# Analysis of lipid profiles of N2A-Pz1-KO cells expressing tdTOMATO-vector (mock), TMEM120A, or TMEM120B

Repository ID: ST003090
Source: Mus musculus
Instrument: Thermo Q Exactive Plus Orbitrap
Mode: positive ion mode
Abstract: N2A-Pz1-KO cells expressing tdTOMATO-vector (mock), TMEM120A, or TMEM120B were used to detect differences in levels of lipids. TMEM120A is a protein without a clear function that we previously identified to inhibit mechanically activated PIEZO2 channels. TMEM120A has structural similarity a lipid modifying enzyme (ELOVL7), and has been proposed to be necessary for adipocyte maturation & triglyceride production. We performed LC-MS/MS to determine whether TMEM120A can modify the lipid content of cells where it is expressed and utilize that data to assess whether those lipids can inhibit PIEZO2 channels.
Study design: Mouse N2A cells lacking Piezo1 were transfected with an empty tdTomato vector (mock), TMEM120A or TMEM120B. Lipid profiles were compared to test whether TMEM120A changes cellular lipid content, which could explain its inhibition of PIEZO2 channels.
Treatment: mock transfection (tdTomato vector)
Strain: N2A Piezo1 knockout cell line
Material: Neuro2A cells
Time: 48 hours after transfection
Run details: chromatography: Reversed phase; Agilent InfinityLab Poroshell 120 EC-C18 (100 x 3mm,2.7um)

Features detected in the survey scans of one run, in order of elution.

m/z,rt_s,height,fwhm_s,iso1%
554.5134,813,1.1e5,8,-
432.8845,813,1.0e5,4,-
452.2763,813,2.6e5,8,-
728.4594,813,1.6e5,8,-
896.6564,813,1.4e5,7,-
486.3545,813,1.2e5,5,-
617.5857,813,1.1e5,4,-
783.0675,813,7.8e4,3,-
892.3194,814,4.4e5,6,48
812.5185,814,2.7e5,6,40
659.5962,814,1.9e5,6,-
758.0606,814,1.7e5,7,-
776.6255,814,1.1e5,5,-
430.8873,814,9.9e4,6,-
805.6775,814,9.8e4,9,-
877.3204,814,8.5e4,3,-
582.4717,814,4.8e5,6,-
796.5819,814,4.8e5,9,-
844.6404,814,4.3e5,10,-
497.5031,814,4.1e5,7,-
826.5938,814,2.6e5,11,69
937.6550,814,2.1e5,5,-
768.2660,814,1.5e5,7,-
764.3141,814,1.5e5,7,-
554.4770,814,1.2e5,7,-
625.9675,814,1.0e5,3,-
842.5538,814,9.1e4,16,-
746.0601,815,2.6e5,3,-
363.3225,815,2.5e5,8,-
634.5839,815,2.2e5,12,-
621.9728,815,1.5e5,62,-
454.4609,815,1.2e5,8,-
821.6725,816,2.8e5,4,-
856.5815,816,2.1e5,4,-
836.6915,816,1.3e5,5,-
755.0808,816,1.3e5,4,-
463.3450,816,1.3e5,3,-
301.1403,816,9.9e4,5,-
738.0623,816,9.7e4,3,-
738.5803,816,3.6e5,9,-
936.6515,816,2.9e5,7,-
700.5263,816,2.7e5,16,-
1192.7997,816,2.0e5,5,86
498.5064,816,1.5e5,7,-
851.2954,817,2.3e5,8,-
722.5855,817,2.2e5,11,-
802.5582,817,9.3e4,3,-
788.5951,818,1.7e5,10,-
919.6244,818,1.6e5,5,-
859.6030,818,1.3e5,10,-
399.3461,818,1.1e5,6,-
759.0705,818,5.4e5,7,-
759.6282,818,2.7e5,16,-
974.7485,818,1.6e5,4,-
707.5770,819,6.9e5,11,-
728.6024,819,3.0e5,6,-
778.5353,819,1.6e5,9,-
628.8351,819,7.1e4,3,-
633.4254,819,6.2e5,5,-
1152.3661,819,4.5e5,7,-
751.0723,819,2.3e5,6,-
818.6378,819,1.8e5,7,-
551.6314,819,1.2e5,5,-
752.5791,820,6.1e5,8,-
1138.8572,820,2.4e5,6,86
692.5221,820,5.8e5,9,34
1165.7617,820,1.6e5,4,-
633.9271,821,5.7e5,5,44
1151.8639,821,5.6e5,3,-
773.0789,821,4.3e5,5,-
708.5795,821,2.2e5,8,-
761.2578,821,1.9e5,4,-
798.5389,821,3.8e5,8,-
731.5403,821,3.6e5,9,-
753.5846,821,3.2e5,7,-
759.9173,821,3.0e5,11,53
502.2918,821,3.0e5,11,-
783.0650,821,2.1e5,5,80
1162.8546,821,1.4e5,5,-
522.5965,821,1.1e5,5,-
842.6229,822,5.6e5,8,-
845.6080,822,5.1e5,15,-
819.6076,822,3.1e5,9,-
822.5987,822,3.1e5,17,-
561.5036,822,1.3e5,3,-
690.5416,822,3.4e5,19,-
751.5457,823,5.6e5,11,-
664.5265,823,2.5e5,14,-
463.3451,823,1.1e5,4,-
1151.3623,823,3.8e5,7,-
747.5984,824,5.6e5,11,-
728.5480,824,4.1e5,10,-
835.6867,824,2.5e5,9,-
756.5886,824,2.0e5,15,-
436.2512,824,1.0e5,4,-
813.6078,825,2.7e5,9,-
639.6384,825,2.2e5,10,-
309.2262,825,1.1e5,3,-
380.2785,825,9.2e4,4,-
1164.3712,825,3.3e5,6,109
823.6494,825,3.0e5,12,-
824.6259,825,2.4e5,9,-
765.5986,825,2.3e5,11,-
760.8657,825,1.9e5,6,-
478.3881,825,1.5e5,5,-
755.5421,825,1.5e5,3,-
778.5931,826,6.6e5,11,41
745.6204,826,4.7e5,10,-
560.5004,826,3.7e5,11,-
432.3309,826,3.4e5,4,-
760.8138,826,1.9e5,10,-
612.1798,826,6.3e5,10,42
752.5549,826,6.2e5,3,-
790.6296,826,3.1e5,16,-
1196.8229,827,4.1e5,12,-
766.5709,827,3.1e5,7,-
843.6253,827,1.8e5,3,-
533.8832,827,1.7e5,5,-
808.6413,827,4.4e5,8,-
447.3459,827,4.3e5,9,-
564.5341,827,3.6e5,12,-
495.4398,827,2.7e5,12,-
822.3625,828,6.4e5,10,-
799.2596,828,4.0e5,9,-
399.2497,828,2.8e5,17,-
625.6231,828,2.3e5,9,-
388.3410,828,2.1e5,7,-
818.3404,828,2.1e5,5,-
873.7033,828,6.0e5,12,68
754.5653,828,3.3e5,8,-
521.4557,828,1.4e5,9,-
448.3259,829,6.2e5,6,-
816.5731,829,3.1e5,9,-
782.6043,829,2.6e5,7,-
801.3252,829,2.4e5,7,-
870.6196,829,2.3e5,12,-
846.2777,829,1.9e5,5,-
738.6461,829,1.8e5,3,-
760.9641,829,1.7e5,5,-
773.6135,829,1.6e5,5,-
366.2630,829,1.1e5,6,-
823.6241,830,6.0e5,15,-
860.6152,830,5.4e5,11,60
949.2824,830,5.3e5,6,-
343.1531,830,3.0e5,16,-
577.5178,830,1.4e5,7,-
304.2475,830,1.3e5,7,-
776.5569,830,3.8e5,12,75
806.3603,830,3.5e5,10,-
746.6233,830,2.8e5,7,-
786.3152,830,2.7e5,5,-
372.3178,830,2.1e5,3,-
822.7119,830,1.8e5,5,-
781.5563,831,2.0e5,9,-
870.6561,831,2.0e5,7,-
492.4038,831,1.6e5,11,-
380.2786,831,1.6e5,4,-
591.9461,831,1.7e5,6,-
605.5497,831,1.5e5,6,-
735.4670,832,2.6e5,4,-
603.5165,832,1.4e5,5,-
797.5893,832,5.4e5,9,65
861.6678,832,2.8e5,16,-
814.5334,832,2.6e5,11,-
552.5342,832,2.2e5,9,-
765.6321,832,1.6e5,4,-
577.4925,832,1.5e5,7,-
604.5183,832,1.2e5,4,-
703.5448,833,6.7e5,16,-
809.6471,833,2.5e5,17,-
849.6384,833,2.2e5,4,-
807.6940,833,1.6e5,3,-
821.7094,833,4.1e5,7,-
550.6276,833,2.0e5,13,-
463.3449,833,1.4e5,4,-
865.6337,834,2.6e5,12,-
547.3984,834,1.4e5,6,-
544.4928,834,2.2e5,9,-
819.5716,834,2.1e5,12,-
845.6723,834,1.9e5,6,-
848.6312,835,3.3e5,18,-
836.5420,835,1.5e5,4,-
559.5165,835,1.2e5,3,-
778.0948,835,2.9e5,5,-
815.5369,835,2.1e5,6,-
835.6595,835,1.5e5,4,-
833.7085,836,3.7e5,8,-
481.3110,836,2.5e5,10,-
420.3180,836,1.8e5,12,-
791.3413,836,1.7e5,9,-
847.7248,836,7.0e5,7,-
824.6136,836,3.7e5,8,50
541.5377,836,2.6e5,7,-
724.6002,836,2.3e5,10,-
383.2031,836,2.0e5,11,-
488.4665,836,1.9e5,10,-
849.7314,836,1.6e5,4,-
864.6313,837,5.7e5,3,-
815.6240,837,4.9e5,9,-
362.2245,837,3.6e5,17,-
